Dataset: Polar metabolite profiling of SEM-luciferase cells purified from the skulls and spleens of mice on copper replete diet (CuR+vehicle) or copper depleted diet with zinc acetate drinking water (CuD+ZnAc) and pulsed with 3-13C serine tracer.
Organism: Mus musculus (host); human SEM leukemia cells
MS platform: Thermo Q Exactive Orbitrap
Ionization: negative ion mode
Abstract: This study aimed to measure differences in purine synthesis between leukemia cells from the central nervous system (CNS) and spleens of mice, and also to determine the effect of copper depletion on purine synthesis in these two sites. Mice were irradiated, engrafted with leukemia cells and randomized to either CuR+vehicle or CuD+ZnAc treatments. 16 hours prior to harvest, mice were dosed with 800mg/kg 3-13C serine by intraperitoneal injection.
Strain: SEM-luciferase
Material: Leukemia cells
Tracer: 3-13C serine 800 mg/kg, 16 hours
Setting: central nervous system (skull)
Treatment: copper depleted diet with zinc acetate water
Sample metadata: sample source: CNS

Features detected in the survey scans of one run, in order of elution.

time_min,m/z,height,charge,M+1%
11.99,138.002,3.4e5,-,-
11.99,126.002,2.7e5,-,-
11.99,140.982,2.5e5,-,-
12.01,168.984,3.1e6,-,-
12.01,154.002,1.8e6,-,-
12.01,421.063,1.1e6,-,-
12.01,338.990,1.1e6,-,-
12.01,153.945,9.6e5,-,-
12.01,154.048,9.6e5,-,-
12.01,153.987,9.1e5,-,-
12.01,418.964,7.9e5,-,-
12.01,201.041,6.3e5,-,-
12.01,137.998,5.6e5,-,-
12.01,154.981,4.5e5,-,-
12.01,139.990,3.7e5,-,-
12.01,123.986,3.6e5,-,-
12.01,273.026,3.6e5,-,-
12.01,95.014,3.5e5,-,-
12.01,107.001,3.3e5,-,-
12.01,107.026,3.0e5,-,-
12.01,126.998,2.1e5,-,-
12.03,108.004,2.9e6,-,-
12.03,107.992,2.5e6,-,-
12.03,247.010,1.3e6,-,-
12.03,236.998,6.2e5,-,-
12.03,474.898,5.4e5,-,-
12.03,154.985,5.2e5,-,-
12.03,170.996,4.5e5,-,-
12.03,317.937,4.4e5,-,-
12.03,91.717,3.6e5,-,-
12.03,106.992,3.4e5,-,-
12.05,458.904,2.9e6,-,-
12.05,161.036,6.4e5,-,-
12.05,164.018,6.1e5,-,-
12.05,408.048,5.6e5,-,-
12.05,96.004,4.9e5,-,-
12.05,167.989,4.6e5,-,-
12.05,323.030,3.3e5,-,-
12.05,94.993,3.0e5,-,-
12.07,125.995,2.6e6,-,-
12.07,154.997,2.5e6,-,-
12.07,125.007,2.4e6,-,-
12.07,219.969,2.2e6,-,-
12.07,460.901,1.7e6,-,-
12.07,154.994,1.5e6,-,-
12.07,126.986,1.3e6,-,-
12.07,107.996,7.8e5,-,-
12.07,453.090,6.9e5,-,-
12.07,82.996,6.3e5,-,-
12.07,187.025,4.8e5,-,-
12.07,155.977,4.4e5,-,-
12.07,344.978,3.7e5,-,-
12.07,297.083,3.0e5,-,-
12.07,366.971,3.0e5,-,-
12.07,141.990,1.9e5,-,-
12.09,197.914,1.2e6,-,-
12.09,198.064,1.1e6,-,-
12.09,98.991,4.1e5,-,-
12.11,153.991,3.1e6,-,-
12.11,80.965,1.7e6,-,-
12.11,154.008,6.0e5,-,-
12.11,212.003,5.9e5,-,-
12.11,139.004,3.3e5,-,-
12.11,124.041,2.3e5,-,-
12.12,459.906,5.6e5,-,-
12.12,245.031,3.7e5,-,-
12.12,197.961,3.3e5,-,-
12.12,373.024,3.1e5,-,-
12.12,124.023,3.1e5,-,-
12.14,410.048,3.6e5,-,-
12.14,504.949,3.0e5,-,-
12.14,86.033,1.6e5,-,-
12.16,381.049,7.1e5,-,-
12.16,251.971,4.5e5,-,-
12.16,313.165,2.5e5,-,-
12.16,98.956,2.4e5,-,-
12.16,131.024,2.0e5,-,-
12.18,335.063,2.8e5,-,-
12.18,263.041,2.0e5,-,-
12.20,481.978,8.2e5,-,-
12.20,83.014,7.7e5,-,-
12.20,257.031,4.7e5,-,-
12.20,449.058,3.4e5,-,-
12.20,287.041,2.3e5,-,-
12.20,142.051,2.0e5,-,-
12.22,85.030,2.6e6,-,-
12.22,503.947,9.9e5,-,-
12.22,112.988,9.0e5,-,-
12.22,337.042,7.7e5,-,-
12.22,264.952,4.4e5,-,-
12.22,73.030,4.2e5,-,-
12.24,349.042,2.9e6,-,-
12.24,339.058,1.7e6,1,16
12.24,251.470,1.7e6,-,-
12.24,392.048,1.4e6,-,-
12.24,367.053,1.2e6,-,-
12.24,319.032,1.2e6,-,-
12.24,351.058,1.1e6,-,-
12.24,175.017,1.1e6,-,-
12.24,230.530,1.0e6,-,-
12.24,462.068,7.4e5,1,32
12.24,307.990,5.9e5,-,-
12.24,174.017,5.2e5,-,-
12.24,308.982,5.2e5,-,-
12.24,175.015,5.2e5,-,-
12.24,267.073,5.2e5,-,-
12.24,146.046,5.1e5,-,-
12.24,103.004,4.7e5,-,-
12.24,259.978,4.4e5,-,-
12.24,461.905,3.1e5,-,-
12.24,385.063,2.7e5,-,-
12.24,482.962,2.2e5,-,-
12.24,219.015,2.1e5,-,-
12.24,380.053,1.9e5,-,-
12.24,99.020,1.8e5,-,-
12.24,341.110,1.7e5,-,-
12.24,462.897,1.5e5,-,-
12.26,304.079,4.1e5,-,-
12.26,233.031,3.3e5,-,-
12.26,402.012,2.2e5,-,-
12.26,171.988,1.4e5,-,-
12.28,259.046,6.1e5,-,-
12.28,291.036,2.3e5,-,-
12.30,461.058,6.3e5,-,-
12.30,261.062,1.4e5,-,-
12.30,251.041,1.3e5,-,-
12.30,141.997,9.3e4,-,-
12.32,229.977,1.5e6,-,-
12.32,286.920,1.4e6,1,11
12.32,426.938,7.2e5,-,-
12.32,219.051,2.6e5,-,-
12.32,91.030,1.3e5,-,-
12.32,148.994,1.2e5,-,-
12.34,130.999,2.7e5,-,-
12.34,322.045,1.9e5,-,-
12.34,217.072,1.2e5,-,-
12.34,198.022,1.2e5,-,-
12.34,158.010,1.1e5,-,-
12.34,123.015,1.1e5,-,-
12.34,341.197,1.1e5,-,-
12.36,383.048,4.8e5,1,18
12.36,318.047,1.6e5,-,-
12.36,143.035,1.3e5,-,-
12.36,203.020,1.3e5,-,-
12.36,267.036,1.2e5,-,-
12.36,207.051,1.2e5,-,-
12.36,277.021,1.2e5,-,-
12.36,127.052,1.2e5,-,-
12.36,228.994,1.0e5,-,-
12.36,207.024,8.6e4,-,-
12.38,198.000,3.4e5,-,-
12.38,207.030,1.9e5,-,-
12.38,276.988,1.8e5,-,-
12.38,193.025,1.3e5,-,-
12.38,118.051,1.3e5,-,-
12.38,147.033,8.9e4,-,-
12.40,315.037,1.7e5,-,-
12.40,198.063,1.3e5,-,-
12.42,322.981,7.8e4,-,-
12.44,249.026,1.6e5,-,-
12.44,565.100,1.2e5,-,-
12.44,177.997,1.0e5,-,-
12.44,173.958,9.1e4,-,-
12.46,422.089,2.5e5,-,-
12.46,516.966,1.8e5,-,-
12.46,195.030,1.6e5,-,-
12.46,527.958,1.5e5,-,-
12.46,405.069,1.2e5,-,-
12.48,217.019,1.1e6,1,21
12.48,341.074,4.1e5,-,-
12.48,91.040,9.9e4,-,-
12.48,186.041,9.0e4,-,-
12.48,72.009,8.9e4,-,-
12.48,110.036,8.2e4,-,-
12.49,293.016,2.4e5,-,-
12.49,256.956,1.6e5,-,-
12.49,216.026,9.1e4,-,-
12.51,154.004,2.1e5,-,-
12.51,116.987,1.3e5,-,-
12.51,139.999,9.5e4,-,-
12.53,97.030,3.1e5,-,-
12.53,175.017,2.0e5,-,-
12.53,393.051,1.6e5,-,-
12.53,108.022,1.2e5,-,-
12.53,131.072,9.8e4,-,-
12.53,199.098,9.5e4,-,-
12.55,138.965,1.8e5,-,-
12.55,415.028,1.6e5,-,-
12.55,123.015,1.1e5,-,-
12.55,146.994,1.0e5,-,-
12.55,157.051,1.0e5,-,-
12.55,236.933,7.6e4,-,-
12.57,112.988,9.4e5,-,-
12.57,315.995,5.4e5,1,14
12.57,261.026,4.1e5,-,-
12.57,426.058,2.0e5,-,-
12.57,158.994,1.5e5,-,-
12.57,356.027,1.5e5,-,-
12.57,219.987,1.1e5,-,-
12.57,365.037,7.2e4,-,-
12.59,142.027,2.2e5,-,-
12.59,115.999,1.4e5,-,-
12.59,382.024,1.3e5,-,-
12.59,197.912,1.1e5,-,-
12.59,162.020,9.8e4,-,-
12.61,169.015,8.2e5,-,-
12.61,427.055,6.2e5,1,18
12.61,398.019,1.2e5,-,-
12.61,238.977,1.1e5,-,-
12.61,130.015,1.0e5,-,-
12.61,102.028,1.0e5,-,-
12.61,134.994,1.0e5,-,-
12.61,124.004,8.5e4,-,-
12.63,117.020,1.6e6,-,-
12.63,126.028,1.8e5,-,-
12.63,215.093,1.1e5,-,-
12.63,247.035,1.0e5,-,-
12.63,154.963,9.4e4,-,-
12.63,391.053,8.8e4,-,-
12.63,366.988,7.9e4,-,-
12.63,243.051,7.8e4,-,-
12.65,141.020,3.7e5,-,-
12.65,125.900,2.4e5,-,-
12.65,268.047,1.7e5,-,-
12.65,136.004,1.4e5,-,-
12.65,241.218,1.1e5,-,-
12.65,208.026,1.0e5,-,-
12.65,196.026,9.1e4,-,-
12.65,492.873,9.0e4,-,-
12.65,116.072,8.8e4,-,-
12.65,229.000,8.5e4,-,-
12.67,337.042,1.0e6,1,16
12.67,323.063,2.9e5,-,-
12.67,225.041,1.4e5,-,-
12.67,94.983,1.1e5,-,-
12.67,131.083,1.1e5,-,-
12.67,381.032,1.0e5,-,-
12.67,228.161,8.2e4,-,-
12.69,428.934,1.3e5,-,-
12.69,152.012,1.1e5,-,-
12.69,184.961,8.7e4,-,-
12.69,170.018,7.7e4,-,-
12.71,318.892,1.1e5,-,-
12.71,329.856,9.7e4,-,-
12.71,197.959,7.9e4,-,-
12.73,321.047,4.6e5,-,-
12.73,175.031,1.7e5,-,-
12.73,235.046,1.3e5,-,-
12.73,151.040,1.2e5,-,-
12.73,141.997,1.0e5,-,-
12.75,361.042,5.0e5,-,-
12.75,451.074,2.7e5,-,-
12.75,387.058,1.7e5,-,-
12.75,490.875,1.3e5,-,-
12.75,222.041,1.1e5,-,-
12.75,334.999,1.1e5,-,-
12.75,171.988,9.7e4,-,-
12.75,144.976,8.7e4,-,-
12.75,341.110,7.9e4,-,-
12.77,94.983,1.4e5,-,-
12.77,353.037,1.2e5,-,-
12.77,201.114,1.0e5,-,-
12.79,185.969,4.3e5,-,-
12.79,579.029,3.8e5,-,-
12.79,138.968,2.7e5,-,-
12.79,515.090,2.3e5,-,-
12.79,100.004,1.9e5,-,-
12.79,421.064,9.5e4,-,-
12.79,197.046,7.8e4,-,-
12.81,112.988,8.2e5,-,-
12.81,167.035,1.2e5,-,-
12.81,227.093,9.2e4,-,-
12.83,217.036,2.6e5,-,-
12.83,327.858,1.8e5,-,-
12.83,272.472,1.7e5,-,-
12.83,405.069,1.2e5,-,-
12.83,215.057,1.0e5,-,-
12.83,109.030,1.0e5,-,-
12.83,246.024,7.9e4,-,-
12.83,402.996,7.8e4,-,-
12.83,91.717,6.8e4,-,-
12.85,543.954,2.5e6,1,30
12.85,197.980,3.6e5,-,-
12.85,285.026,2.2e5,-,-
12.85,185.010,1.8e5,-,-
12.85,208.977,1.7e5,-,-
12.85,166.999,1.6e5,-,-
12.85,217.072,1.1e5,-,-
12.85,345.059,1.1e5,-,-
12.85,309.047,1.0e5,-,-
12.85,191.057,9.9e4,-,-
12.85,155.035,9.3e4,-,-
12.87,111.009,2.6e6,-,-
12.87,271.473,1.2e6,2,37
12.87,521.985,8.3e5,1,23
12.87,349.042,6.0e5,-,-
12.87,391.034,2.9e5,-,-
12.87,312.008,2.0e5,-,-
12.87,369.009,1.5e5,-,-
12.87,184.062,1.1e5,-,-
12.87,276.037,1.0e5,-,-
12.87,100.012,8.3e4,-,-
12.89,96.960,1.8e6,-,-
12.89,231.015,3.0e5,-,-
12.89,125.900,2.1e5,-,-
12.89,442.018,2.0e5,-,-
12.89,194.046,1.4e5,-,-
12.89,235.122,9.3e4,-,-
12.91,463.988,1.8e5,-,-
12.91,565.937,1.7e5,-,-
12.91,375.039,1.2e5,-,-
12.91,141.031,9.4e4,-,-
12.91,182.046,8.5e4,-,-
12.93,245.031,1.7e6,1,10
12.93,215.093,7.3e4,-,-
12.93,368.056,6.6e4,-,-
12.94,303.037,4.9e5,1,15
12.94,143.976,3.4e5,-,-
12.94,231.051,2.3e5,-,-
12.94,533.079,1.8e5,-,-
12.94,301.021,1.6e5,-,-
12.94,175.087,9.0e4,-,-
12.94,116.007,8.4e4,-,-
12.94,170.046,7.3e4,-,-
12.96,187.966,8.0e5,-,-
12.96,305.063,1.3e5,-,-
12.96,102.028,9.4e4,-,-
12.96,350.046,9.2e4,-,-
12.96,426.058,8.6e4,-,-
12.96,334.999,7.8e4,-,-
12.96,113.978,6.9e4,-,-
12.98,243.015,9.6e4,-,-
12.98,95.986,7.7e4,-,-
13.00,362.052,3.1e5,-,-
13.00,288.950,2.2e5,-,-
13.00,211.025,1.0e5,-,-
13.00,367.008,8.5e4,-,-
13.00,162.020,7.8e4,-,-
13.00,449.059,7.0e4,-,-
13.02,124.988,5.0e5,-,-
13.02,219.015,2.7e5,-,-
13.02,210.987,1.3e5,-,-
13.02,157.062,8.5e4,-,-
13.02,216.910,8.1e4,-,-
13.04,215.998,3.5e5,-,-
13.04,223.025,1.3e5,-,-
13.04,238.977,9.7e4,-,-
13.06,175.033,2.6e5,-,-
13.06,199.025,1.3e5,-,-
13.06,278.999,1.1e5,-,-
13.06,171.988,1.0e5,-,-
13.06,199.062,9.5e4,-,-
13.06,94.984,7.7e4,-,-
13.08,142.999,1.6e6,1,7
13.08,453.067,1.4e5,-,-
13.08,238.021,1.1e5,-,-
13.08,183.030,1.1e5,-,-
13.08,193.015,1.0e5,-,-
13.08,260.993,1.0e5,-,-
13.08,394.993,9.5e4,-,-
13.08,265.057,9.2e4,-,-
13.08,276.037,8.9e4,-,-
13.08,210.041,7.2e4,-,-
13.10,140.983,1.4e5,-,-
13.10,144.976,1.1e5,-,-
13.10,136.004,9.7e4,-,-
13.10,158.010,9.4e4,-,-
13.10,184.025,8.7e4,-,-
13.12,196.026,1.1e5,-,-
13.12,249.026,1.0e5,-,-
13.12,317.053,8.6e4,-,-
13.12,407.029,8.3e4,-,-
13.14,228.994,1.8e5,-,-
13.14,226.030,1.2e5,-,-
13.14,205.036,1.2e5,-,-
13.14,203.093,8.5e4,-,-
13.14,271.228,8.0e4,-,-
13.14,265.021,7.6e4,-,-
13.14,293.052,7.6e4,-,-
13.14,527.959,7.2e4,-,-
13.14,415.053,6.9e4,-,-
13.16,295.886,7.2e5,-,-
13.16,297.884,5.6e5,-,-
13.16,226.997,5.5e5,-,-
13.16,175.017,2.2e5,-,-
13.16,154.004,1.5e5,-,-
13.16,368.057,1.1e5,-,-
13.16,202.073,9.2e4,-,-
13.16,205.072,8.6e4,-,-
13.16,219.176,8.3e4,-,-
13.16,201.114,7.8e4,-,-
13.16,323.063,7.6e4,-,-
13.16,327.191,7.5e4,-,-
13.16,192.031,6.7e4,-,-
13.18,174.963,7.4e4,-,-
13.20,207.024,9.8e4,-,-
13.20,219.052,7.7e4,-,-
13.20,180.958,7.4e4,-,-
13.22,111.009,2.1e6,-,-
13.22,365.037,1.7e5,-,-
